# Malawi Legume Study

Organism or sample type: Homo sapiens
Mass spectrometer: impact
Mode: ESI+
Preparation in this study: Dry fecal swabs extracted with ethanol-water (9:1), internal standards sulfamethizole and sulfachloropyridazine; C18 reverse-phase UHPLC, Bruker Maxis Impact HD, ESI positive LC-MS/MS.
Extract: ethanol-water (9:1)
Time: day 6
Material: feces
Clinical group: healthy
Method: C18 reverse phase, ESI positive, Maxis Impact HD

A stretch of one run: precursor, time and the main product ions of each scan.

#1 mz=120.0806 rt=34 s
[91.054,40]
[93.075,81]
[103.052,174]
[120.080,999]

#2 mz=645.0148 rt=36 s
[133.049,168]
[183.038,181]
[289.034,201]
[295.202,161]
[315.029,235]
[320.157,154]
[337.205,241]
[427.901,141]
[437.014,148]
[442.035,194]
[466.983,194]
[498.007,215]
[556.427,148]
[577.188,181]
[602.016,161]
[642.024,194]
[643.005,228]
[645.014,999]

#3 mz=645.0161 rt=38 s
[163.049,315]
[202.978,301]
[212.902,301]
[314.822,328]
[318.896,410]
[430.088,328]
[450.718,506]
[489.444,369]
[511.178,369]
[512.107,397]
[539.806,369]
[542.679,369]
[546.106,356]
[602.046,383]
[602.911,315]
[614.121,342]
[641.504,780]
[645.016,999]

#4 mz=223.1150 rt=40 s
[117.063,61]
[119.072,253]
[120.079,47]
[130.061,46]
[134.942,39]
[146.985,37]
[158.062,68]
[158.095,224]
[159.003,33]
[159.099,78]
[176.069,66]
[176.106,999]
[177.106,155]
[180.948,47]
[187.107,37]
[206.819,32]
[216.974,49]
[223.116,41]

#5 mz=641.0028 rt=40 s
[210.047,380]
[216.897,380]
[228.967,366]
[262.984,380]
[313.940,352]
[331.845,352]
[332.953,324]
[334.085,422]
[337.886,310]
[387.852,464]
[403.483,366]
[426.332,338]
[447.100,492]
[549.308,366]
[582.005,324]
[603.027,591]
[639.049,366]
[640.995,999]

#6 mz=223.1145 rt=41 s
[104.053,21]
[117.061,24]
[119.072,67]
[120.078,49]
[130.025,20]
[130.065,69]
[132.045,35]
[143.071,29]
[144.068,20]
[150.042,20]
[158.058,45]
[158.096,167]
[159.101,41]
[176.072,94]
[176.106,999]
[177.111,140]
[188.124,22]
[223.116,75]

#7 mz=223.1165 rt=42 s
[107.033,13]
[118.064,28]
[119.072,91]
[120.082,22]
[130.065,30]
[130.966,19]
[132.049,20]
[143.075,15]
[144.088,15]
[148.106,23]
[156.065,17]
[158.095,121]
[175.020,14]
[176.070,35]
[176.107,999]
[177.110,123]
[192.965,14]
[223.116,15]

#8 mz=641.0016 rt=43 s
[125.992,355]
[197.126,224]
[223.017,271]
[225.964,205]
[269.918,261]
[313.877,243]
[366.133,215]
[452.987,364]
[455.075,233]
[476.971,215]
[485.547,233]
[492.248,224]
[555.081,215]
[592.029,280]
[602.024,458]
[616.003,215]
[622.859,224]
[641.005,999]

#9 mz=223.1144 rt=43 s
[97.992,21]
[118.067,63]
[119.073,83]
[119.096,21]
[120.079,30]
[131.052,21]
[132.043,35]
[143.073,40]
[148.078,38]
[158.034,23]
[158.095,101]
[159.099,30]
[161.026,22]
[176.065,30]
[176.107,999]
[177.056,25]
[177.110,214]
[189.125,22]

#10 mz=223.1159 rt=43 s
[107.052,34]
[118.066,26]
[119.072,55]
[120.076,31]
[130.066,40]
[134.094,30]
[143.075,27]
[144.076,29]
[158.097,79]
[159.101,51]
[176.079,59]
[176.107,999]
[177.110,135]
[188.126,40]
[188.960,24]
[189.142,22]
[197.037,21]
[223.119,47]

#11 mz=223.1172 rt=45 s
[84.048,28]
[117.064,29]
[119.073,186]
[123.120,40]
[142.052,38]
[143.069,53]
[148.076,34]
[158.092,240]
[167.035,38]
[176.062,29]
[176.107,999]
[177.111,253]
[179.124,33]
[181.100,32]
[183.006,35]
[194.118,35]
[206.030,32]
[223.113,54]

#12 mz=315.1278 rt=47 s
[131.082,45]
[144.064,70]
[149.023,62]
[149.058,999]
[164.028,62]
[173.014,96]
[185.129,53]
[229.092,104]
[247.244,104]
[252.874,51]
[260.976,79]
[263.970,65]
[308.891,53]
[313.217,59]

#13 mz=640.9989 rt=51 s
[165.977,250]
[247.931,315]
[269.907,369]
[291.944,673]
[318.005,380]
[324.993,250]
[353.886,315]
[414.968,282]
[432.150,271]
[444.836,326]
[450.910,250]
[466.545,271]
[538.018,293]
[541.989,261]
[602.013,999]
[607.103,271]
[627.207,402]
[640.997,543]

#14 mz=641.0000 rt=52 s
[307.958,278]
[316.017,360]
[337.201,237]
[393.963,309]
[446.152,247]
[472.472,247]
[482.183,309]
[483.953,371]
[498.985,319]
[500.052,288]
[510.915,247]
[516.941,227]
[519.012,371]
[553.097,412]
[582.006,340]
[587.036,237]
[602.029,608]
[641.007,999]

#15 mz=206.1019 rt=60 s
[96.995,34]
[115.053,47]
[117.998,35]
[118.066,85]
[132.081,45]
[143.068,61]
[144.077,72]
[146.059,570]
[147.064,64]
[159.093,79]
[164.032,30]
[165.090,37]
[181.947,44]
[188.070,999]
[189.073,247]
[200.052,44]
[202.995,35]
[206.100,42]

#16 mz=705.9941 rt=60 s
[84.963,63]
[211.901,95]
[301.083,61]
[322.872,85]
[336.933,95]
[360.130,66]
[394.105,58]
[427.265,97]
[436.485,61]
[547.936,83]
[562.107,78]
[568.154,87]
[641.513,61]
[644.015,999]
[645.018,192]
[677.991,66]
[689.141,63]
[705.989,384]

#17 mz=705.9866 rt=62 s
[433.978,51]
[449.943,36]
[462.176,41]
[475.205,39]
[503.483,42]
[506.072,48]
[532.446,45]
[577.326,45]
[579.592,46]
[615.571,42]
[622.039,44]
[637.568,34]
[641.012,42]
[644.009,999]
[645.019,159]
[645.999,34]
[696.015,35]
[705.976,160]

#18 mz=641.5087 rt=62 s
[175.085,478]
[190.814,550]
[203.050,391]
[205.980,565]
[212.983,391]
[226.977,362]
[274.813,478]
[332.409,478]
[385.100,362]
[393.975,449]
[439.978,449]
[583.133,435]
[601.982,999]
[602.021,594]
[603.032,637]
[631.397,376]
[639.468,478]
[641.505,883]

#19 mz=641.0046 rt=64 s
[169.962,301]
[188.011,311]
[228.014,354]
[272.852,311]
[387.454,301]
[394.889,408]
[396.837,279]
[428.051,279]
[436.968,279]
[441.366,398]
[475.169,290]
[478.949,279]
[480.394,354]
[549.229,322]
[561.957,398]
[602.024,365]
[638.362,344]
[641.004,999]

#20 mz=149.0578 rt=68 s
[88.055,44]
[95.046,88]
[99.005,47]
[105.033,127]
[115.974,77]
[119.085,72]
[119.940,74]
[121.996,55]
[122.017,66]
[123.076,66]
[126.998,52]
[132.007,102]
[132.103,69]
[134.072,63]
[136.990,61]
[149.060,999]

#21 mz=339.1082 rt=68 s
[98.975,43]
[126.058,32]
[130.065,112]
[135.086,43]
[147.084,35]
[169.935,43]
[176.072,45]
[213.097,66]
[294.229,40]
[302.893,35]
[314.226,47]
[314.903,33]
[321.210,42]
[336.133,40]
[337.105,999]
[337.182,42]
[337.213,59]
[339.106,79]

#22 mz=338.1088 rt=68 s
[89.058,109]
[130.068,623]
[145.047,100]
[156.990,104]
[172.077,125]
[204.911,104]
[245.961,79]
[256.093,134]
[270.922,84]
[300.113,96]
[313.203,130]
[320.120,84]
[329.209,125]
[331.212,75]
[331.840,96]
[336.278,67]
[338.107,999]

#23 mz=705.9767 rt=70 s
[209.987,71]
[235.180,87]
[257.946,58]
[292.922,76]
[349.032,60]
[362.411,60]
[373.958,74]
[378.952,67]
[413.940,60]
[416.936,60]
[429.168,69]
[503.653,76]
[518.016,62]
[545.458,69]
[622.031,127]
[644.009,999]
[645.008,123]
[705.982,248]

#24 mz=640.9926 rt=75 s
[75.930,122]
[274.930,122]
[289.940,128]
[294.860,163]
[331.223,168]
[337.107,192]
[340.889,145]
[351.961,128]
[354.982,134]
[358.828,145]
[370.339,128]
[407.915,128]
[456.999,128]
[485.217,139]
[517.948,134]
[601.348,139]
[603.012,209]
[641.002,999]

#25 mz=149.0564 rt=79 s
[84.959,171]
[99.003,91]
[105.032,52]
[117.012,84]
[122.014,68]
[130.008,81]
[131.999,78]
[149.060,999]

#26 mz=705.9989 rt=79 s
[182.988,66]
[309.953,58]
[329.977,89]
[360.317,58]
[384.868,46]
[399.318,60]
[415.991,50]
[430.302,48]
[475.982,50]
[536.379,48]
[590.508,60]
[602.017,115]
[643.881,103]
[643.955,187]
[644.011,999]
[645.010,272]
[646.014,101]
[679.446,56]

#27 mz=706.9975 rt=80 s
[244.928,68]
[247.020,83]
[250.935,91]
[372.300,65]
[372.891,73]
[380.936,86]
[407.392,70]
[469.922,130]
[487.252,68]
[513.131,65]
[619.857,127]
[622.024,78]
[640.219,73]
[644.008,999]
[645.006,177]
[649.996,96]
[663.504,86]
[694.020,99]

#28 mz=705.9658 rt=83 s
[84.959,61]
[221.997,55]
[222.271,53]
[261.938,57]
[326.063,71]
[414.739,69]
[429.418,57]
[469.130,65]
[485.802,67]
[525.654,55]
[527.953,57]
[602.025,142]
[622.024,59]
[643.893,69]
[643.956,136]
[644.008,999]
[645.010,243]
[681.663,65]

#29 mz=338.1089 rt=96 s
[130.062,187]
[133.092,122]
[165.053,104]
[176.055,91]
[203.129,96]
[210.041,122]
[212.994,91]
[219.052,100]
[220.019,109]
[221.039,130]
[259.144,104]
[265.028,113]
[269.151,104]
[282.024,191]
[296.228,109]
[316.899,100]
[331.010,87]
[338.104,999]

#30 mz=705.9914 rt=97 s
[177.018,79]
[225.025,59]
[276.938,59]
[277.064,56]
[306.059,65]
[341.022,72]
[365.134,63]
[380.006,63]
[399.827,112]
[402.123,56]
[406.456,65]
[407.054,112]
[426.077,59]
[456.029,65]
[602.013,108]
[623.039,67]
[644.010,999]
[645.014,126]

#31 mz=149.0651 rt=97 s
[99.003,733]
[105.029,633]
[123.988,999]
[138.025,932]
[146.032,633]

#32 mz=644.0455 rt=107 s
[185.949,333]
[186.007,360]
[197.102,426]
[210.918,440]
[285.856,320]
[332.928,333]
[335.991,346]
[390.895,373]
[439.219,333]
[453.520,613]
[459.926,360]
[514.586,453]
[527.958,360]
[544.266,440]
[562.003,653]
[602.026,852]
[641.001,999]
[641.487,480]

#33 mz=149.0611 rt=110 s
[77.986,112]
[91.052,71]
[104.008,82]
[105.035,190]
[106.039,68]
[117.037,102]
[121.026,102]
[122.008,136]
[126.965,85]
[131.975,71]
[136.053,112]
[149.059,999]

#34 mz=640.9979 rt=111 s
[318.054,248]
[321.109,248]
[329.116,256]
[369.072,248]
[415.972,318]
[419.956,389]
[439.737,283]
[448.079,256]
[475.495,256]
[482.682,248]
[493.230,265]
[495.724,292]
[525.830,256]
[562.017,345]
[581.077,248]
[602.021,858]
[612.187,248]
[641.007,999]

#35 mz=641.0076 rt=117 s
[110.069,191]
[140.071,248]
[227.922,213]
[237.027,163]
[303.179,184]
[315.923,255]
[353.011,191]
[393.964,227]
[430.922,326]
[522.770,191]
[539.665,191]
[543.223,262]
[571.008,191]
[577.537,170]
[601.981,283]
[602.023,999]
[603.028,305]
[641.001,666]

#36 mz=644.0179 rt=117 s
[105.032,42]
[138.064,42]
[219.248,47]
[266.938,46]
[323.068,51]
[371.316,60]
[393.194,54]
[396.962,44]
[403.283,56]
[416.931,46]
[439.848,61]
[540.032,47]
[542.788,47]
[547.999,75]
[602.001,60]
[602.032,72]
[640.995,203]
[644.016,999]

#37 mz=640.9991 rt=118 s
[164.897,102]
[168.067,118]
[219.021,106]
[236.782,133]
[259.893,114]
[264.912,141]
[314.915,106]
[320.057,102]
[366.926,133]
[398.012,114]
[439.022,153]
[455.988,157]
[479.987,106]
[540.011,149]
[561.937,114]
[602.022,286]
[622.028,192]
[641.005,999]

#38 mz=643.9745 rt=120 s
[204.082,280]
[333.362,280]
[357.953,280]
[404.901,439]
[445.519,340]
[466.475,280]
[467.149,310]
[508.825,290]
[526.784,300]
[556.062,290]
[564.372,280]
[602.031,779]
[617.974,729]
[622.025,819]
[640.505,340]
[640.961,410]
[641.005,999]
[641.522,500]

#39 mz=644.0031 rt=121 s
[204.992,66]
[205.092,58]
[229.921,58]
[335.102,87]
[407.013,62]
[414.977,69]
[431.037,66]
[477.848,62]
[545.460,62]
[562.016,85]
[579.484,69]
[602.038,91]
[611.469,56]
[641.008,131]
[641.490,60]
[641.993,60]
[642.026,93]
[644.007,999]

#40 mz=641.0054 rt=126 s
[185.948,211]
[186.076,211]
[225.941,211]
[232.111,235]
[281.085,284]
[309.925,211]
[311.948,244]
[383.949,268]
[393.975,252]
[424.262,227]
[438.044,276]
[468.909,219]
[491.702,422]
[497.078,244]
[524.917,227]
[602.025,219]
[637.979,268]
[641.005,999]

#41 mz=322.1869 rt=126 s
[111.083,56]
[115.056,58]
[142.122,82]
[145.026,329]
[145.131,75]
[149.055,75]
[173.119,56]
[177.054,999]
[178.024,60]
[207.067,97]
[209.037,77]
[248.128,126]
[253.996,65]
[265.009,60]
[280.098,80]
[303.145,77]
[320.172,68]
[322.191,119]

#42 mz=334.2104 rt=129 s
[116.032,529]
[136.039,548]
[145.055,588]
[147.043,881]
[149.059,979]
[183.064,568]
[188.178,783]
[190.922,548]
[197.115,607]
[198.944,627]
[238.042,588]
[241.096,646]
[289.157,529]
[290.046,490]
[311.207,588]
[315.154,627]
[317.173,646]
[334.209,999]

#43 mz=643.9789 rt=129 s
[118.087,365]
[163.041,426]
[168.063,341]
[173.128,317]
[186.076,353]
[194.000,390]
[230.896,341]
[257.982,353]
[280.890,341]
[317.910,426]
[333.362,341]
[417.158,329]
[453.051,377]
[482.095,353]
[602.022,682]
[603.029,353]
[640.993,999]
[641.499,755]

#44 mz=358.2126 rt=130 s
[101.053,86]
[110.072,89]
[126.055,238]
[130.031,129]
[142.121,999]
[156.083,159]
[163.077,129]
[175.120,112]
[180.073,106]
[217.145,79]
[252.100,103]
[267.118,103]
[268.072,99]
[294.189,89]
[296.196,89]
[335.089,79]
[337.205,116]
[358.213,397]

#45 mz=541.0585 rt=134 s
[146.056,40]
[156.011,628]
[173.095,39]
[271.032,999]
[272.029,145]
[273.027,155]
[292.068,42]
[306.959,40]
[326.994,42]
[332.913,40]
[344.998,53]
[346.009,40]
[351.125,40]
[363.010,49]
[443.528,49]
[444.490,65]
[450.111,40]
[460.443,49]

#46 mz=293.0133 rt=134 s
[159.012,33]
[161.004,58]
[197.028,60]
[198.078,40]
[203.098,39]
[222.080,54]
[230.114,36]
[237.754,46]
[247.068,38]
[251.046,36]
[252.026,31]
[258.107,46]
[262.095,31]
[269.027,31]
[275.118,40]
[278.965,38]
[291.143,72]
[293.011,999]

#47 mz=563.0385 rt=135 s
[86.094,36]
[218.084,31]
[262.860,28]
[271.010,43]
[271.030,66]
[291.142,49]
[293.014,999]
[294.013,104]
[295.010,167]
[311.021,99]
[312.031,49]
[328.227,44]
[345.283,49]
[362.988,36]
[389.009,31]
[404.484,31]
[439.173,32]
[496.877,29]

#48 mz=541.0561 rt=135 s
[92.050,78]
[116.024,37]
[152.042,34]
[156.012,539]
[177.975,70]
[199.014,51]
[233.989,38]
[261.069,38]
[269.146,37]
[271.032,999]
[272.036,119]
[273.027,60]
[277.108,40]
[283.038,37]
[363.010,72]
[369.187,41]
[485.040,44]
[530.198,36]

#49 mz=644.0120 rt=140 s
[144.067,37]
[284.148,27]
[296.929,28]
[302.170,28]
[433.992,28]
[449.042,27]
[455.993,28]
[462.110,46]
[570.873,28]
[577.697,43]
[594.938,29]
[601.990,36]
[618.189,28]
[622.026,43]
[640.876,31]
[641.003,218]
[641.496,57]
[644.011,999]

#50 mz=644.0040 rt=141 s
[86.081,38]
[172.121,31]
[225.935,33]
[226.965,31]
[248.012,53]
[268.988,31]
[269.971,33]
[346.906,34]
[380.080,32]
[395.896,31]
[458.028,38]
[466.718,45]
[582.010,38]
[602.029,97]
[611.006,40]
[641.015,104]
[641.512,46]
[644.010,999]

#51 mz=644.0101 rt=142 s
[185.091,65]
[222.979,77]
[251.045,65]
[301.020,62]
[406.680,94]
[436.957,70]
[459.924,62]
[478.134,65]
[520.061,72]
[532.285,72]
[557.175,72]
[601.987,70]
[602.027,70]
[627.195,67]
[639.964,65]
[640.995,156]
[641.515,101]
[644.005,999]

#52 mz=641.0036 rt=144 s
[147.065,225]
[154.020,216]
[163.046,270]
[188.010,234]
[314.939,225]
[363.039,234]
[363.991,432]
[415.999,270]
[454.969,297]
[484.032,225]
[531.426,297]
[544.196,468]
[576.169,288]
[580.106,270]
[587.469,270]
[602.023,639]
[624.082,243]
[641.002,999]

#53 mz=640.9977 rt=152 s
[149.056,195]
[251.046,232]
[255.962,195]
[265.142,203]
[328.003,195]
[331.938,188]
[347.860,282]
[393.979,203]
[435.081,203]
[497.726,210]
[582.030,195]
[602.024,956]
[603.037,290]
[621.106,224]
[622.024,210]
[627.560,275]
[634.280,203]
[641.002,999]

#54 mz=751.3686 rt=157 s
[138.055,755]
[140.071,68]
[144.068,134]
[168.066,216]
[169.066,82]
[171.114,97]
[186.018,68]
[186.076,204]
[199.108,134]
[204.087,592]
[366.096,88]
[366.137,999]
[407.725,72]
[522.446,70]
[545.297,220]
[546.290,117]
[622.028,164]
[671.887,80]

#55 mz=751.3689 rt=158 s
[126.057,279]
[138.055,650]
[144.064,91]
[168.065,268]
[186.077,248]
[199.105,89]
[204.086,602]
[234.113,124]
[312.189,95]
[366.139,999]
[367.144,258]
[368.151,119]
[426.236,134]
[545.290,401]
[546.292,134]
[547.307,98]
[589.325,122]
[593.811,86]

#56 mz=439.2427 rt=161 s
[84.066,98]
[147.044,914]
[204.102,999]
[205.082,94]
[205.109,105]
[219.135,121]
[233.125,98]
[265.076,108]
[275.180,331]
[292.131,105]
[292.201,931]
[310.069,115]
[349.965,94]
[372.139,115]
[380.662,115]
[406.457,111]
[407.073,105]
[439.244,365]

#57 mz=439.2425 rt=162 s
[119.048,135]
[147.043,999]
[148.046,134]
[204.102,891]
[205.109,112]
[221.135,144]
[225.123,74]
[232.961,73]
[274.189,100]
[275.177,220]
[292.201,913]
[293.201,110]
[310.112,76]
[318.175,80]
[323.095,120]
[325.044,56]
[334.067,56]
[439.237,431]

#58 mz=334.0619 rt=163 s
[85.028,333]
[122.033,264]
[149.057,999]
[150.060,299]
[151.102,344]
[168.902,436]
[170.868,264]
[172.057,230]
[248.991,321]
[249.961,528]
[255.996,253]
[266.907,264]
[272.099,241]
[289.169,264]
[303.053,241]
[314.148,321]
[319.896,436]
[327.125,276]

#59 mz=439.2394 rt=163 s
[119.049,75]
[147.044,999]
[148.048,129]
[201.052,102]
[204.102,527]
[205.102,113]
[221.124,76]
[256.063,114]
[275.174,475]
[292.201,692]
[293.199,160]
[296.110,82]
[323.094,81]
[324.089,74]
[394.165,88]
[421.219,66]
[423.160,65]
[439.240,510]

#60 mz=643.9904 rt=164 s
[177.093,366]
[266.132,380]
[278.117,520]
[298.993,394]
[322.165,520]
[332.955,352]
[417.189,394]
[442.065,647]
[463.320,436]
[481.775,394]
[481.977,352]
[511.081,352]
[560.805,394]
[602.012,999]
[622.028,689]
[627.534,422]
[631.760,352]
[641.022,506]

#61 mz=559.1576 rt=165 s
[128.107,115]
[162.054,999]
[163.058,133]
[177.054,87]
[190.048,401]
[200.953,115]
[208.056,305]
[210.055,127]
[316.079,121]
[334.091,281]
[352.100,187]
[384.860,100]
[447.113,91]
[471.044,103]
[501.914,94]
[511.232,112]
[556.144,127]
[559.156,181]

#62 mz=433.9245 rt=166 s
[89.046,70]
[112.993,66]
[119.053,209]
[147.044,999]
[167.081,81]
[203.121,81]
[204.102,731]
[211.064,57]
[219.023,68]
[233.941,68]
[251.150,59]
[275.175,134]
[292.201,414]
[346.398,59]
[378.662,68]
[394.969,60]
[396.223,70]
[432.269,62]

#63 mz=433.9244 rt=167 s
[119.047,95]
[129.141,27]
[147.044,999]
[156.080,35]
[159.086,28]
[180.784,39]
[183.144,32]
[203.121,30]
[204.055,57]
[204.101,872]
[221.130,53]
[222.081,32]
[247.922,31]
[251.030,30]
[275.172,101]
[292.202,409]
[355.081,32]
[356.231,31]

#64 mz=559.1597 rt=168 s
[127.038,87]
[162.018,154]
[162.056,999]
[163.055,125]
[190.053,267]
[208.064,272]
[242.089,108]
[245.046,77]
[279.024,77]
[292.047,75]
[316.077,118]
[334.093,491]
[352.110,234]
[366.006,77]
[422.714,108]
[463.089,84]
[502.947,72]
[559.163,108]

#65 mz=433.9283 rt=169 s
[112.114,156]
[119.050,109]
[125.070,78]
[129.100,87]
[129.140,80]
[147.046,999]
[156.076,83]
[203.117,75]
[204.102,797]
[275.178,126]
[282.042,95]
[292.200,853]
[334.191,105]
[339.655,80]
[355.174,75]
[396.204,75]
[425.477,90]
[431.240,105]

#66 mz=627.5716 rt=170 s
[177.056,97]
[229.960,74]
[245.938,141]
[253.032,74]
[280.923,74]
[289.944,115]
[331.967,83]
[335.950,94]
[393.968,99]
[417.134,74]
[426.390,88]
[463.401,74]
[483.062,83]
[539.444,88]
[542.014,130]
[624.036,999]
[624.105,79]
[625.041,155]

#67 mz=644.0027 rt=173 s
[112.903,56]
[138.049,62]
[195.036,58]
[246.925,54]
[262.039,60]
[324.986,104]
[361.059,79]
[415.493,65]
[472.190,65]
[495.017,65]
[582.010,67]
[594.534,102]
[597.961,60]
[602.028,129]
[603.019,102]
[617.969,77]
[641.009,144]
[644.011,999]

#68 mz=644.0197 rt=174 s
[131.089,252]
[194.999,310]
[301.985,281]
[331.209,291]
[340.363,252]
[421.002,330]
[472.910,398]
[491.408,310]
[517.956,310]
[539.967,398]
[546.628,408]
[581.250,310]
[584.990,349]
[585.075,262]
[602.019,999]
[611.916,291]
[622.021,330]
[640.998,456]

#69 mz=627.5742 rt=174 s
[177.050,124]
[204.970,75]
[227.924,90]
[229.916,82]
[243.944,102]
[265.949,128]
[266.933,67]
[271.942,82]
[317.063,475]
[318.067,77]
[333.962,71]
[363.177,73]
[379.046,98]
[439.417,80]
[482.957,75]
[622.030,120]
[624.034,999]
[625.029,263]

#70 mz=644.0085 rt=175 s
[107.972,120]
[208.058,89]
[245.936,113]
[247.936,129]
[287.054,110]
[332.044,86]
[451.051,104]
[452.978,101]
[459.539,95]
[499.988,101]
[518.973,107]
[542.003,116]
[546.122,113]
[602.027,202]
[641.013,132]
[641.479,101]
[641.520,184]
[644.012,999]

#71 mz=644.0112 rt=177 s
[193.011,64]
[268.177,62]
[314.959,66]
[319.117,64]
[341.069,58]
[342.231,75]
[355.926,60]
[371.971,56]
[377.133,56]
[412.045,58]
[421.072,68]
[461.920,77]
[602.012,98]
[622.022,88]
[640.983,77]
[641.337,64]
[642.233,71]
[644.012,999]

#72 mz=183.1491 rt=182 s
[81.072,52]
[85.067,158]
[97.967,50]
[113.962,47]
[134.010,53]
[141.959,92]
[142.975,39]
[153.054,24]
[155.923,26]
[156.138,999]
[157.143,141]
[159.968,144]
[160.058,38]
[161.098,26]
[161.875,27]
[176.980,35]
[183.152,675]

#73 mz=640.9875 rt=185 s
[244.925,539]
[275.927,639]
[293.100,539]
[331.086,619]
[340.221,679]
[418.913,619]
[482.945,679]
[530.025,639]
[542.532,699]
[556.137,719]
[561.820,579]
[579.124,839]
[583.853,559]
[587.536,679]
[595.281,999]
[599.161,559]
[602.032,619]
[637.805,539]

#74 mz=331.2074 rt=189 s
[84.039,387]
[130.046,354]
[142.007,306]
[149.054,854]
[150.061,370]
[151.111,370]
[183.948,322]
[205.048,596]
[215.123,419]
[247.021,451]
[249.102,532]
[264.059,306]
[296.061,322]
[298.101,435]
[315.846,370]
[317.967,725]
[326.031,387]
[329.197,999]
